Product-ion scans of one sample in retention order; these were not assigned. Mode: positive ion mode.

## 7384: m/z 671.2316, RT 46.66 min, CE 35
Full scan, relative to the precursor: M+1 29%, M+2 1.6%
Abundant [>50%]	634.9260; 652.2680; 653.6816
Less abundant [10-50%]	234.0228; 311.3186; 313.2590; 321.3815; 328.1262; 339.0475; 395.3975; 462.0632; 473.1263; 480.5170; 491.4612; 505.8414; 507.5444; 508.5838; 535.3934; 551.0298; 557.3763; 567.3384; 568.2501; 605.3362; 616.7176; 623.4855; 625.3080; 641.1631; 653.0105
Low abundance [<10%]	303.3195; 322.8544; 346.2043; 352.3441; 445.5167; 598.4914; 635.6647; 654.3959

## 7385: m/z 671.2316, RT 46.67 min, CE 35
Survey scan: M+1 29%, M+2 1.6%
Abundant [>50%]	525.4817; 591.0765; 649.5478; 653.3996; 654.4086
Less abundant [10-50%]	235.0000; 295.0903; 305.2840; 323.2775; 369.3923; 421.3912; 467.4788; 473.2275; 481.2560; 492.4899; 507.1881; 520.8761; 543.2125; 550.3765; 571.1987; 585.7755; 601.4266; 602.9265; 604.3779; 606.5397; 607.3760; 610.6623; 611.5325; 613.6519; 622.6978; 627.5456; 628.5621; 635.5233; 636.7053; 641.6129; 642.4319

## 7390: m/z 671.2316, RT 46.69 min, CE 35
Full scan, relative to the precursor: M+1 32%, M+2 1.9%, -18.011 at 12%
Abundant [>50%]	543.2168; 624.2232; 653.1702; 654.4072
Less abundant [10-50%]	305.2886; 359.3322; 424.0336; 452.3347; 461.4792; 462.7506; 485.5618; 495.3515; 498.5201; 509.5463; 515.5444; 525.4851; 566.9713; 569.5837; 584.3480; 585.2833; 607.6484; 610.2501; 613.7637; 626.0692; 629.3351; 637.6583; 655.3489; 658.3829
Low abundance [<10%]	340.0569; 404.3670; 415.1349; 520.6884; 571.6006; 616.9062; 627.9091; 640.3568

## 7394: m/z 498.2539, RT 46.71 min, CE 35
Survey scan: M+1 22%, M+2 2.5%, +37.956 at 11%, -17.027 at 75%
Abundant [>50%]	321.0859; 338.8602; 481.0020
Less abundant [10-50%]	163.0222; 480.0871
Low abundance [<10%]	145.0352; 158.8779; 201.2424; 303.2897; 304.7826; 321.9918; 325.2516; 424.1414; 437.3408; 452.4056; 454.4769; 463.0330

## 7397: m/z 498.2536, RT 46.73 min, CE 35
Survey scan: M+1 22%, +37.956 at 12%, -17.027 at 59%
Abundant [>50%]	320.9952; 338.9594; 481.0767
Less abundant [10-50%]	162.9334; 320.3265; 338.3491; 480.1281
Low abundance [<10%]	145.0856; 159.0569; 176.8127; 201.2234; 303.1864; 305.0646; 325.1113; 356.2552; 411.4491; 423.3448; 424.2269; 433.6820; 445.3776; 452.3886; 453.3612; 462.7698; 466.3884

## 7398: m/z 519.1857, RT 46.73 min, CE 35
Abundant [>50%]	389.2107
Less abundant [10-50%]	271.1846; 354.1744; 371.2031; 372.2848; 390.2928; 501.3002
Low abundance [<10%]	161.8172; 163.0811; 193.1963; 315.1875; 323.1723; 335.1559; 337.3238; 339.2464; 343.2587; 347.3036; 353.3354; 355.0787; 357.0333; 365.2906; 377.0593; 395.3700; 443.3927; 444.3925; 445.2539; 448.1100; 449.1110; 461.1735; 471.2638; 473.0146; 475.4091; 476.3328; 483.2205; 487.3946; 500.3054

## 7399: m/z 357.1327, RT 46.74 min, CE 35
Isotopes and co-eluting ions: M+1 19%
Abundant [>50%]	321.1959; 339.1351
Less abundant [10-50%]	327.2860
Low abundance [<10%]	138.0975; 255.0734; 289.2412; 307.2525; 309.1461

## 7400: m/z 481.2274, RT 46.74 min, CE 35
Abundant [>50%]	407.8510; 462.8852
Less abundant [10-50%]	233.1012; 299.3246; 317.1979; 319.1961; 373.2302; 416.3092; 421.3479; 436.2153; 437.2968; 444.0876; 445.3424; 453.2058; 464.5404; 472.1755
Low abundance [<10%]	206.9741; 216.1104; 230.9301; 247.8943; 294.9832; 306.7566; 308.1630; 309.3462; 321.1445; 352.1815; 357.3286; 380.6770; 395.3488; 396.9094; 398.9568; 406.2840; 417.2784; 422.7807; 438.3211; 447.1242

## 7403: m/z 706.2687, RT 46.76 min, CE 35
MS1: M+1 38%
Abundant [>50%]	343.2914; 525.1072; 543.0637; 632.8318; 637.8534; 656.5181; 687.4366; 688.4028
Less abundant [10-50%]	305.1014; 329.2208; 352.3777; 375.4432; 384.1940; 399.2803; 455.2333; 457.4676; 478.3656; 479.4016; 487.1669; 488.3293; 499.3605; 523.4070; 544.0780; 554.9559; 567.5930; 576.4611; 577.1650; 620.2372; 625.1556; 642.1000; 647.9802; 648.6036; 651.3981; 661.7080; 662.4852; 680.1268

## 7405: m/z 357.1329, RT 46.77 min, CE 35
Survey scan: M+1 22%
Abundant [>50%]	321.1654; 338.9903
Less abundant [10-50%]	327.2494
Low abundance [<10%]	138.0768; 289.1226; 307.1188; 309.1662

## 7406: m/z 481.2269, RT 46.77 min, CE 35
Abundant [>50%]	399.0645; 407.7170; 462.5194; 463.3846
Less abundant [10-50%]	233.0743; 261.2667; 287.2092; 315.1460; 319.2343; 321.0192; 341.2355; 343.7354; 352.0908; 355.2547; 361.0947; 375.3087; 377.1726; 379.3006; 388.6891; 394.2903; 403.4165; 405.4664; 413.3112; 416.2744; 417.1886; 418.1153; 419.0258; 433.0846; 435.3192; 437.4012; 445.1818; 449.3702; 451.2371; 452.5099; 458.4423; 464.4439

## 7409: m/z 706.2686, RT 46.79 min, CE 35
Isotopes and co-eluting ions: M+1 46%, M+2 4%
Abundant [>50%]	456.9995; 488.3995; 530.1384; 543.2878; 544.2953; 575.8173; 577.3277; 592.2313; 644.2669; 649.7277; 662.0967; 669.1113; 687.4577
Less abundant [10-50%]	215.9179; 227.2405; 284.0068; 301.2090; 309.3241; 313.2216; 349.2303; 435.1492; 438.4161; 470.3972; 481.3369; 486.3302; 562.4943; 563.3334; 584.4398; 588.2811; 589.5892; 593.2823; 620.4744; 634.5450; 643.6515; 676.5299; 688.3480

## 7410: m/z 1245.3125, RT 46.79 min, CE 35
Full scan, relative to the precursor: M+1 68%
Abundant [>50%]	523.9471; 933.4701; 1162.1438
Less abundant [10-50%]	412.8898; 662.6194; 670.1896; 855.2808; 991.7401; 1049.4602; 1123.0054; 1197.5256; 1208.2656; 1213.7543

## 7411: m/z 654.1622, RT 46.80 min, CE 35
Abundant [>50%]	271.0831; 272.0927; 273.1160
Less abundant [10-50%]	433.1013; 434.1316; 435.1849
Low abundance [<10%]	274.1216; 436.2574; 490.3012; 491.1978; 635.2673

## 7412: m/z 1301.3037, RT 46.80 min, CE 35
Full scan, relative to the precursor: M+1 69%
Abundant [>50%]	1015.9805; 1257.1150
Less abundant [10-50%]	925.8301; 1137.4196; 1186.9032; 1282.7965

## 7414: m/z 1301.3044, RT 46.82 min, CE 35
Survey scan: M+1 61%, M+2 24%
Abundant [>50%]	736.6693; 955.7709; 1189.2968; 1243.3035
Less abundant [10-50%]	957.8943; 1282.5679

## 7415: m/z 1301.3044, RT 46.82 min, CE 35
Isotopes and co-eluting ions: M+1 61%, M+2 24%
Abundant [>50%]	1258.2434
Less abundant [10-50%]	1004.7777

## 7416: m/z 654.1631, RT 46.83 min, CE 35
Abundant [>50%]	271.0769; 272.0824; 273.0742
Less abundant [10-50%]	433.1353; 434.1343; 435.1332
Low abundance [<10%]	274.1735; 436.2014; 490.4125; 491.2701; 635.3553

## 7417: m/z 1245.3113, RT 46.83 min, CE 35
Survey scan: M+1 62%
Abundant [>50%]	1124.7566
Less abundant [10-50%]	541.0101; 869.3807; 950.3116; 956.0895; 992.5824; 1226.2644
Low abundance [<10%]	797.5684

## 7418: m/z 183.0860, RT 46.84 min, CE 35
Abundant [>50%]	146.9801; 164.9979
Less abundant [10-50%]	128.9635
Low abundance [<10%]	69.0044; 99.0861; 111.0330; 141.9321

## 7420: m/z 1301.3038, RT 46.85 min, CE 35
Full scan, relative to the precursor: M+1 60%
Abundant [>50%]	525.5517; 526.2655; 1057.2349; 1188.7094; 1215.7574
Less abundant [10-50%]	620.4222; 985.7358; 1140.8540

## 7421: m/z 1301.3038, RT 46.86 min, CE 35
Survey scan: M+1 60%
Abundant [>50%]	920.5055; 1141.8525; 1272.5111; 1285.7903
Less abundant [10-50%]	734.9385; 1156.9253

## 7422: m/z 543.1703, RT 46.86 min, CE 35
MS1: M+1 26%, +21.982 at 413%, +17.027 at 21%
Abundant [>50%]	524.3702; 525.3098
Less abundant [10-50%]	380.3487; 396.2256; 398.0623; 411.2803; 457.2649; 470.0096; 478.6879; 480.4338; 482.5079; 483.3522; 499.2575; 506.4150; 507.2764; 513.3251; 530.1988; 533.8947
Low abundance [<10%]	263.0483; 303.1548; 368.1122; 384.1489; 396.8572; 403.1450; 421.1908; 438.7303; 439.3638; 441.1956; 461.4639; 494.0729; 497.8090; 505.6890; 511.8489; 516.3369; 526.4272; 527.4570

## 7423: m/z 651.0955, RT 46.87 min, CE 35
Abundant [>50%]	271.0590
Less abundant [10-50%]	433.1990
Low abundance [<10%]	489.1537

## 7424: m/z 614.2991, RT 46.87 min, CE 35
Abundant [>50%]	364.2802; 366.3303; 459.2975; 467.2182; 485.3003; 568.0134; 595.6409; 596.4262
Less abundant [10-50%]	289.7789; 308.3362; 328.2231; 334.8516; 342.4241; 343.9862; 353.3729; 370.1597; 398.3735; 425.0378; 433.1801; 450.3948; 457.3843; 460.5319; 468.2576; 469.4174; 477.2145; 481.7742; 515.2217; 524.3336; 528.2476; 534.2462; 539.6104; 540.3777; 549.3842; 551.3930; 557.4841; 597.5317

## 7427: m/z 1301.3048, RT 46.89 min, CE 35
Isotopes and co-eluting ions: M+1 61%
Abundant [>50%]	536.2770; 1236.7649; 1284.0039
Less abundant [10-50%]	652.2344; 662.2862; 1001.7465

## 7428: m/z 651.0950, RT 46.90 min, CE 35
Abundant [>50%]	271.1117
Less abundant [10-50%]	433.1960
Low abundance [<10%]	489.2070

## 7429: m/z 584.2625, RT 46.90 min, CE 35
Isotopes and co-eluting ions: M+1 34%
Abundant [>50%]	548.3930; 566.2571
Less abundant [10-50%]	419.3688; 437.3441
Low abundance [<10%]	241.0474; 293.1689; 341.2763; 401.2007; 422.3113; 455.3066; 473.3018; 491.4408; 510.3676; 530.3981; 565.6275; 575.3828

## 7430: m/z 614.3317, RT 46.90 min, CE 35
Abundant [>50%]	596.3135
Less abundant [10-50%]	308.2759; 363.0085; 364.0900; 399.4053; 457.2420; 459.3522; 460.3477; 467.3502; 497.8903; 503.3625; 534.2656; 539.2397; 548.3987; 552.2771; 565.3633; 566.2755; 568.3139; 569.3465; 574.3300; 578.4590; 580.9315; 582.9741; 585.4905; 595.5446
Low abundance [<10%]	292.2751; 345.2770; 423.0759; 438.1345; 463.1384; 483.4933; 524.3198; 540.4528; 541.4391; 559.3434; 587.5910

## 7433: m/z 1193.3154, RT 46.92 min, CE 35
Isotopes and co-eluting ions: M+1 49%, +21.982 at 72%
Abundant [>50%]	353.0789; 1031.4839; 1055.3507; 1124.2954; 1174.5461
Less abundant [10-50%]	501.9598; 934.8875

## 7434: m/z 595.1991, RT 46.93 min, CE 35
Abundant [>50%]	301.0946; 463.2818
Low abundance [<10%]	286.2041; 339.6837; 351.3228; 399.2853; 400.2259; 419.0751; 431.9484; 443.2562; 511.8785; 559.5690; 565.3447; 572.4818; 576.5977; 577.3537

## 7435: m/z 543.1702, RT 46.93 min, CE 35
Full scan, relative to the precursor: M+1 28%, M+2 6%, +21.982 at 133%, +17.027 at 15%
Abundant [>50%]	525.4077; 526.4455
Less abundant [10-50%]	211.0724; 353.3749; 379.2959; 396.4118; 397.2946; 412.3385; 415.3928; 422.2886; 423.4240; 479.0189; 480.2657; 481.2078; 482.2132; 483.8412; 498.2177; 501.0246; 507.9625; 527.3275; 531.2456; 534.8916; 535.8608
Low abundance [<10%]	274.1451; 281.0493; 295.3469; 337.2371; 342.1643; 365.6741; 378.2704; 414.4769; 436.6746; 450.4007; 497.4370; 499.4125; 512.2973

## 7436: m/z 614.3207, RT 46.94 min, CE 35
Abundant [>50%]	364.1226; 459.3373; 596.3902
Less abundant [10-50%]	307.3329; 336.0989; 345.8287; 356.7874; 371.1497; 395.9072; 428.1599; 436.9827; 441.8407; 480.1457; 493.5266; 514.2694; 517.5458; 521.6906; 530.8724; 538.5799; 539.6892; 550.3098; 552.4174; 553.1569; 568.3058; 571.4860; 574.0474; 577.8289; 579.2601; 584.2108; 591.5427; 595.3401; 597.1899; 601.0994
Low abundance [<10%]	304.1349; 445.6509; 508.6134

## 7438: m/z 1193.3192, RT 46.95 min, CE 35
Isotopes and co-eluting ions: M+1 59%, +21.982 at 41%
Abundant [>50%]	1135.7279
Less abundant [10-50%]	451.3417; 546.7520; 574.3394; 670.2628; 770.4000; 906.7196; 1026.4368; 1030.3529; 1105.6436; 1130.4529; 1145.1713
Low abundance [<10%]	1046.1998; 1116.1517

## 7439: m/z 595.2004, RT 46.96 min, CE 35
Abundant [>50%]	301.1008; 463.1998
Low abundance [<10%]	286.1685; 308.0478; 550.9630; 561.3928; 576.4340; 577.3326; 580.3363

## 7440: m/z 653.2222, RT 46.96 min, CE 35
Abundant [>50%]	271.1038; 272.0873
Less abundant [10-50%]	273.1228; 433.1345; 434.1297
Low abundance [<10%]	435.2191; 489.2891; 490.1974

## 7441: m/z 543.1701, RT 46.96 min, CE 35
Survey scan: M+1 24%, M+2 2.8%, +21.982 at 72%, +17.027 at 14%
Abundant [>50%]	525.2961; 526.2776
Less abundant [10-50%]	259.3172; 296.0648; 323.9125; 362.1093; 381.2378; 390.1357; 396.1788; 397.3249; 415.2864; 459.0797; 461.9554; 470.4352; 481.4247; 488.9223; 492.8908; 499.2084; 506.0257; 507.8445; 528.0593; 534.1989; 535.2646
Low abundance [<10%]	217.0378; 232.9592; 293.1305; 358.3770; 437.7085; 457.0684; 480.5270; 482.3540; 483.1528; 484.7297; 497.5790; 500.2744; 522.5168

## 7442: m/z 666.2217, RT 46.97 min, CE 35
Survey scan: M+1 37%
Abundant [>50%]	225.0461
Less abundant [10-50%]	193.0930; 231.1644; 302.8858; 389.2125; 406.8458; 424.8682
Low abundance [<10%]	197.1837; 249.1187; 260.9218; 273.0918; 286.1165; 291.0111; 305.1567; 313.3524; 315.0056; 320.9320; 371.0933; 393.9094; 424.1721; 441.9180; 459.9163; 473.4209; 519.3936; 546.2134; 550.8203; 588.0429; 601.4957; 604.3765; 616.8087; 629.2685; 630.2079; 634.8868; 635.5782; 657.4846

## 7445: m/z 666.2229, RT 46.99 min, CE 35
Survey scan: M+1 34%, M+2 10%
Abundant [>50%]	225.1206
Less abundant [10-50%]	193.0430; 230.9735; 248.8525; 388.9342; 407.1581; 424.8823
Low abundance [<10%]	213.0189; 273.1936; 285.0013; 291.3306; 321.0679; 361.0836; 371.1583; 418.3246; 419.2054; 437.3082; 442.0549; 454.5374; 455.1429; 467.1273; 472.8564; 482.3265; 497.9875; 519.3062; 559.5984; 604.5039; 620.2969; 621.8381; 646.8890; 648.2746

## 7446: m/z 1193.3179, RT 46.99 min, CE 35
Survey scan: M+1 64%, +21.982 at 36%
Abundant [>50%]	696.4766; 841.2163; 846.1615; 969.2751; 974.4373; 1031.4436; 1163.4670; 1168.7966; 1176.6992
Less abundant [10-50%]	358.7591; 387.3565; 431.0793; 499.6562; 619.4904; 808.5325; 932.0010; 960.2927; 1044.5480; 1099.7705; 1164.4429

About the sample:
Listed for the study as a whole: Petroselinum crispum, blank sample
Instrument: LTQ-FT (Thermo Fisher Scientific)
This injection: organism: Petroselinum crispum; treatment: cultivation shelf grown; tissue: root; cultivar: Paramount
Dataset: LC-MS analysis of parsley
Repository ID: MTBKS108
